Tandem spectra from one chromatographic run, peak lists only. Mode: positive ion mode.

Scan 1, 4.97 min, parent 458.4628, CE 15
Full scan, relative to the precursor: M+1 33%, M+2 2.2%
| # | mass/charge | INTENSITY |
| ----- | ----- | ----- |
| 1 | 458.4635 | 100 |
| 2 | 366.4019 | 74 |
| 3 | 367.4046 | 24 |
| 4 | 366.4088 | 22 |
| 5 | 212.2355 | 20 |
| 6 | 213.2359 | 9 |
| 7 | 212.2300 | 8 |
| 8 | 91.0530 | 7 |
| 9 | 230.2456 | 6 |
| 10 | 112.8932 | 5 |

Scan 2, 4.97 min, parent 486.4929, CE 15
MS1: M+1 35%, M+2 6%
| # | mass/charge | INTENSITY |
| ----- | ----- | ----- |
| 1 | 486.4917 | 100 |
| 2 | 394.4318 | 48 |
| 3 | 240.2674 | 14 |
| 4 | 395.4367 | 10 |
| 5 | 240.2624 | 6 |
| 6 | 241.2716 | 4 |
| 7 | 330.3111 | 4 |
| 8 | 396.4462 | 4 |
| 9 | 91.0533 | 4 |
| 10 | 370.9561 | 3 |

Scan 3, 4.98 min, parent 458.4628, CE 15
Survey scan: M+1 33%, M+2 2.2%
| # | mass/charge | INTENSITY |
| ----- | ----- | ----- |
| 1 | 458.4626 | 100 |
| 2 | 366.4023 | 38 |
| 3 | 212.2343 | 14 |
| 4 | 367.4130 | 6 |
| 5 | 367.4060 | 6 |
| 6 | 91.0544 | 4 |
| 7 | 377.1552 | 3 |
| 8 | 315.1768 | 2 |
| 9 | 220.7958 | 2 |
| 10 | 200.2347 | 2 |

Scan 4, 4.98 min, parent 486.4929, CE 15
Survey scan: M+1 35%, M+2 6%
| # | mass/charge | INTENSITY |
| ----- | ----- | ----- |
| 1 | 486.4925 | 100 |
| 2 | 394.4335 | 40 |
| 3 | 395.4393 | 22 |
| 4 | 240.2670 | 22 |
| 5 | 212.2361 | 12 |
| 6 | 186.9341 | 5 |
| 7 | 91.0542 | 4 |
| 8 | 268.2570 | 4 |
| 9 | 167.0319 | 3 |
| 10 | 366.2000 | 3 |

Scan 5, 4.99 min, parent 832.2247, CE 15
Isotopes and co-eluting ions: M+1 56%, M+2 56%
| # | mass/charge | INTENSITY |
| ----- | ----- | ----- |
| 1 | 355.0636 | 100 |
| 2 | 281.0439 | 64 |
| 3 | 832.2248 | 54 |
| 4 | 221.0818 | 41 |
| 5 | 341.0114 | 28 |
| 6 | 357.0609 | 24 |
| 7 | 429.0834 | 17 |
| 8 | 415.0309 | 16 |
| 9 | 147.0640 | 15 |
| 10 | 282.0430 | 13 |

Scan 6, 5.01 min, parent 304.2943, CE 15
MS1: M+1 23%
| # | mass/charge | INTENSITY |
| ----- | ----- | ----- |
| 1 | 304.2944 | 100 |
| 2 | 212.2334 | 53 |
| 3 | 91.0527 | 31 |
| 4 | 213.2361 | 7 |
| 5 | 83.0059 | 6 |
| 6 | 288.2228 | 4 |
| 7 | 179.9304 | 3 |
| 8 | 256.8788 | 2 |
| 9 | 116.9279 | 2 |
| 10 | 53.0502 | 2 |

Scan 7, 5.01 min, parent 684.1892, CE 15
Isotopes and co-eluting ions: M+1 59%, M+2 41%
| # | mass/charge | INTENSITY |
| ----- | ----- | ----- |
| 1 | 341.0113 | 100 |
| 2 | 429.0807 | 93 |
| 3 | 684.1896 | 90 |
| 4 | 355.0615 | 82 |
| 5 | 266.9922 | 37 |
| 6 | 342.0110 | 33 |
| 7 | 281.0462 | 32 |
| 8 | 221.0770 | 24 |
| 9 | 221.0816 | 24 |
| 10 | 324.9821 | 22 |

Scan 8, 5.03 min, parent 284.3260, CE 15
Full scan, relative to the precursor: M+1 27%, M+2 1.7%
| # | mass/charge | INTENSITY |
| ----- | ----- | ----- |
| 1 | 284.3269 | 100 |
| 2 | 272.7539 | 13 |
| 3 | 192.8013 | 10 |
| 4 | 230.0222 | 9 |
| 5 | 205.0883 | 8 |
| 6 | 267.2270 | 8 |
| 7 | 162.8738 | 8 |
| 8 | 213.2256 | 8 |
| 9 | 51.9298 | 7 |
| 10 | 230.8861 | 7 |

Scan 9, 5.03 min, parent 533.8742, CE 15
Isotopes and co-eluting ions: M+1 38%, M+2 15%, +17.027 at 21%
| # | mass/charge | INTENSITY |
| ----- | ----- | ----- |
| 1 | 326.9617 | 100 |
| 2 | 281.0402 | 66 |
| 3 | 281.0494 | 65 |
| 4 | 341.0136 | 58 |
| 5 | 147.0628 | 54 |
| 6 | 343.6786 | 35 |
| 7 | 328.9593 | 33 |
| 8 | 386.9269 | 33 |
| 9 | 386.1996 | 32 |
| 10 | 503.0885 | 29 |

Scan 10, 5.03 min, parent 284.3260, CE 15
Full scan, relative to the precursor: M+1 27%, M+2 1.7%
| # | mass/charge | INTENSITY |
| ----- | ----- | ----- |
| 1 | 284.3268 | 100 |
| 2 | 167.0196 | 7 |
| 3 | 255.9058 | 6 |
| 4 | 137.0925 | 4 |
| 5 | 271.9565 | 4 |
| 6 | 133.8999 | 4 |
| 7 | 138.1233 | 3 |
| 8 | 105.0696 | 3 |

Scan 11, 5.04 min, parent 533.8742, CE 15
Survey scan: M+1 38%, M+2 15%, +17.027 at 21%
| # | mass/charge | INTENSITY |
| ----- | ----- | ----- |
| 1 | 326.9626 | 100 |
| 2 | 265.0140 | 89 |
| 3 | 288.9050 | 74 |
| 4 | 504.1404 | 62 |
| 5 | 99.0623 | 56 |
| 6 | 416.1092 | 56 |
| 7 | 221.0827 | 47 |
| 8 | 282.0440 | 47 |
| 9 | 527.8400 | 47 |
| 10 | 281.0455 | 43 |

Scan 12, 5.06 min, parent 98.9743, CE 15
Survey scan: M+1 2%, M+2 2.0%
| # | mass/charge | INTENSITY |
| ----- | ----- | ----- |
| 1 | 85.0270 | 100 |
| 2 | 87.8961 | 75 |
| 3 | 88.0724 | 48 |
| 4 | 56.9398 | 42 |
| 5 | 82.9886 | 40 |
| 6 | 58.0456 | 38 |
| 7 | 53.9077 | 35 |
| 8 | 67.9972 | 29 |

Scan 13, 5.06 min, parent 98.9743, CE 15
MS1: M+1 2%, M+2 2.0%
| # | mass/charge | INTENSITY |
| ----- | ----- | ----- |
| 1 | 58.2816 | 100 |
| 2 | 93.5537 | 51 |
| 3 | 60.1050 | 27 |
| 4 | 58.0780 | 26 |
| 5 | 65.0892 | 23 |

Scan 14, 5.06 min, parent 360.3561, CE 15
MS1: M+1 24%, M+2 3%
| # | mass/charge | INTENSITY |
| ----- | ----- | ----- |
| 1 | 360.3564 | 100 |
| 2 | 268.2952 | 35 |
| 3 | 91.0530 | 21 |
| 4 | 269.2984 | 6 |
| 5 | 269.2927 | 2 |
| 6 | 92.0568 | 1 |
| 7 | 277.0817 | 1 |
| 8 | 327.1822 | 1 |
| 9 | 285.2525 | 1 |
| 10 | 214.0675 | 1 |

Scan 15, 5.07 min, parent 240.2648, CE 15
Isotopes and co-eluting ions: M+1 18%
| # | mass/charge | INTENSITY |
| ----- | ----- | ----- |
| 1 | 240.2647 | 100 |
| 2 | 228.7746 | 12 |
| 3 | 111.0878 | 12 |
| 4 | 98.9739 | 11 |
| 5 | 188.8875 | 9 |
| 6 | 179.1151 | 6 |
| 7 | 157.0859 | 6 |
| 8 | 128.0601 | 5 |
| 9 | 226.9968 | 5 |
| 10 | 181.1656 | 4 |

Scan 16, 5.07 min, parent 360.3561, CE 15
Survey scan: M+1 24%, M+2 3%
| # | mass/charge | INTENSITY |
| ----- | ----- | ----- |
| 1 | 360.3564 | 100 |
| 2 | 268.2949 | 44 |
| 3 | 91.0525 | 12 |
| 4 | 269.2978 | 8 |
| 5 | 92.0576 | 1 |

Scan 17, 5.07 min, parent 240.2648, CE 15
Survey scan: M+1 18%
| # | mass/charge | INTENSITY |
| ----- | ----- | ----- |
| 1 | 240.2626 | 100 |
| 2 | 195.0116 | 14 |
| 3 | 153.0473 | 14 |
| 4 | 126.0884 | 12 |
| 5 | 158.9792 | 11 |
| 6 | 79.0520 | 11 |
| 7 | 226.0424 | 8 |
| 8 | 100.9365 | 8 |
| 9 | 136.0835 | 8 |
| 10 | 134.0479 | 7 |

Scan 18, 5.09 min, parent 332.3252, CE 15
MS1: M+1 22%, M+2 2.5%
| # | mass/charge | INTENSITY |
| ----- | ----- | ----- |
| 1 | 332.3255 | 100 |
| 2 | 240.2643 | 48 |
| 3 | 91.0530 | 21 |
| 4 | 241.2684 | 9 |
| 5 | 92.0571 | 1 |

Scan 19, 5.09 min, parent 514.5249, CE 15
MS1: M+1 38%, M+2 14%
| # | mass/charge | INTENSITY |
| ----- | ----- | ----- |
| 1 | 514.5250 | 100 |
| 2 | 422.4661 | 27 |
| 3 | 240.2658 | 12 |
| 4 | 423.4661 | 7 |
| 5 | 423.4745 | 4 |
| 6 | 91.0543 | 4 |
| 7 | 212.2335 | 3 |
| 8 | 511.8963 | 2 |
| 9 | 213.2354 | 2 |
| 10 | 226.2462 | 2 |

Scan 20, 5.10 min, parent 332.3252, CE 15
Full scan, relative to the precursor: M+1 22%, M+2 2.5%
| # | mass/charge | INTENSITY |
| ----- | ----- | ----- |
| 1 | 332.3257 | 100 |
| 2 | 240.2644 | 46 |
| 3 | 91.0534 | 18 |
| 4 | 241.2678 | 7 |
| 5 | 242.2700 | 1 |

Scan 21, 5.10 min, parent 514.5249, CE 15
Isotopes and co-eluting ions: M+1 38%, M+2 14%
| # | mass/charge | INTENSITY |
| ----- | ----- | ----- |
| 1 | 514.5235 | 100 |
| 2 | 422.4649 | 38 |
| 3 | 240.2635 | 15 |
| 4 | 423.4732 | 12 |
| 5 | 423.4577 | 4 |
| 6 | 241.2699 | 4 |
| 7 | 473.3387 | 2 |
| 8 | 424.4615 | 2 |
| 9 | 383.7303 | 2 |
| 10 | 374.7479 | 1 |

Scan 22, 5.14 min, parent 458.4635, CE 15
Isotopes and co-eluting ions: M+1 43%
| # | mass/charge | INTENSITY |
| ----- | ----- | ----- |
| 1 | 458.4637 | 100 |
| 2 | 366.4037 | 64 |
| 3 | 212.2336 | 29 |
| 4 | 367.4057 | 13 |
| 5 | 213.2388 | 5 |
| 6 | 454.1232 | 4 |
| 7 | 198.2175 | 4 |
| 8 | 91.0529 | 3 |
| 9 | 456.3051 | 3 |
| 10 | 358.8933 | 3 |

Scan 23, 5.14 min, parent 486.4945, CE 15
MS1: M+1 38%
| # | mass/charge | INTENSITY |
| ----- | ----- | ----- |
| 1 | 486.4931 | 100 |
| 2 | 394.4355 | 40 |
| 3 | 395.4305 | 10 |
| 4 | 240.2645 | 7 |
| 5 | 212.2348 | 6 |
| 6 | 241.2659 | 5 |
| 7 | 316.0183 | 4 |
| 8 | 298.3194 | 4 |
| 9 | 182.1895 | 3 |
| 10 | 436.8030 | 2 |

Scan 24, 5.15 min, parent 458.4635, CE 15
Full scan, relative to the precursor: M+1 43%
| # | mass/charge | INTENSITY |
| ----- | ----- | ----- |
| 1 | 458.4635 | 100 |
| 2 | 366.4024 | 37 |
| 3 | 212.2340 | 27 |
| 4 | 367.4055 | 25 |
| 5 | 198.2195 | 6 |
| 6 | 213.2341 | 5 |
| 7 | 454.1841 | 4 |
| 8 | 212.2267 | 4 |
| 9 | 409.9919 | 3 |
| 10 | 91.0510 | 3 |

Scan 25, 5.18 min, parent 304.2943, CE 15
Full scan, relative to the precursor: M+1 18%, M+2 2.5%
| # | mass/charge | INTENSITY |
| ----- | ----- | ----- |
| 1 | 304.2934 | 100 |
| 2 | 212.2338 | 46 |
| 3 | 91.0528 | 33 |
| 4 | 58.0645 | 5 |
| 5 | 213.2370 | 4 |
| 6 | 213.2425 | 4 |
| 7 | 65.8826 | 3 |
| 8 | 287.3291 | 2 |
| 9 | 137.1074 | 2 |
| 10 | 92.0591 | 2 |

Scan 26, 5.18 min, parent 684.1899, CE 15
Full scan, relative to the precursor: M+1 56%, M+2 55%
| # | mass/charge | INTENSITY |
| ----- | ----- | ----- |
| 1 | 429.0809 | 100 |
| 2 | 341.0120 | 74 |
| 3 | 342.0127 | 58 |
| 4 | 355.0597 | 38 |
| 5 | 684.1916 | 34 |
| 6 | 207.0275 | 34 |
| 7 | 221.0799 | 25 |
| 8 | 430.0792 | 23 |
| 9 | 266.9947 | 21 |
| 10 | 281.0500 | 20 |

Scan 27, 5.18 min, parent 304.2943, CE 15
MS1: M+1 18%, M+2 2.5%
| # | mass/charge | INTENSITY |
| ----- | ----- | ----- |
| 1 | 304.2939 | 100 |
| 2 | 212.2336 | 58 |
| 3 | 91.0530 | 26 |
| 4 | 214.2427 | 3 |
| 5 | 213.2396 | 3 |
| 6 | 58.0636 | 2 |
| 7 | 213.2340 | 2 |
| 8 | 83.0849 | 2 |
| 9 | 59.0666 | 2 |
| 10 | 97.0978 | 1 |

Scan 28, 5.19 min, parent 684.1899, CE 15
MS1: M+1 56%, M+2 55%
| # | mass/charge | INTENSITY |
| ----- | ----- | ----- |
| 1 | 341.0124 | 100 |
| 2 | 429.0851 | 64 |
| 3 | 684.1873 | 50 |
| 4 | 221.0790 | 48 |
| 5 | 430.0766 | 44 |
| 6 | 355.0616 | 34 |
| 7 | 147.0628 | 24 |
| 8 | 207.0294 | 22 |
| 9 | 429.0739 | 21 |
| 10 | 266.9959 | 19 |

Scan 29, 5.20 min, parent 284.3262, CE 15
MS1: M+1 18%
| # | mass/charge | INTENSITY |
| ----- | ----- | ----- |
| 1 | 284.3256 | 100 |
| 2 | 241.0595 | 9 |
| 3 | 269.1512 | 9 |
| 4 | 118.0087 | 8 |
| 5 | 261.2103 | 7 |
| 6 | 147.0739 | 7 |
| 7 | 188.0408 | 6 |
| 8 | 241.2653 | 6 |
| 9 | 184.9505 | 6 |
| 10 | 184.1367 | 6 |

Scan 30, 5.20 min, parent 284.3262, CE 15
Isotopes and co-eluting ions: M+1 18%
| # | mass/charge | INTENSITY |
| ----- | ----- | ----- |
| 1 | 284.3256 | 100 |
| 2 | 97.0783 | 13 |
| 3 | 91.9717 | 10 |
| 4 | 101.1159 | 9 |
| 5 | 212.0270 | 7 |
| 6 | 138.0411 | 7 |
| 7 | 246.9388 | 6 |
| 8 | 230.7482 | 5 |
| 9 | 204.9793 | 5 |
| 10 | 222.1346 | 5 |

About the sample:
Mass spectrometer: Waters SYNAPT G2-S
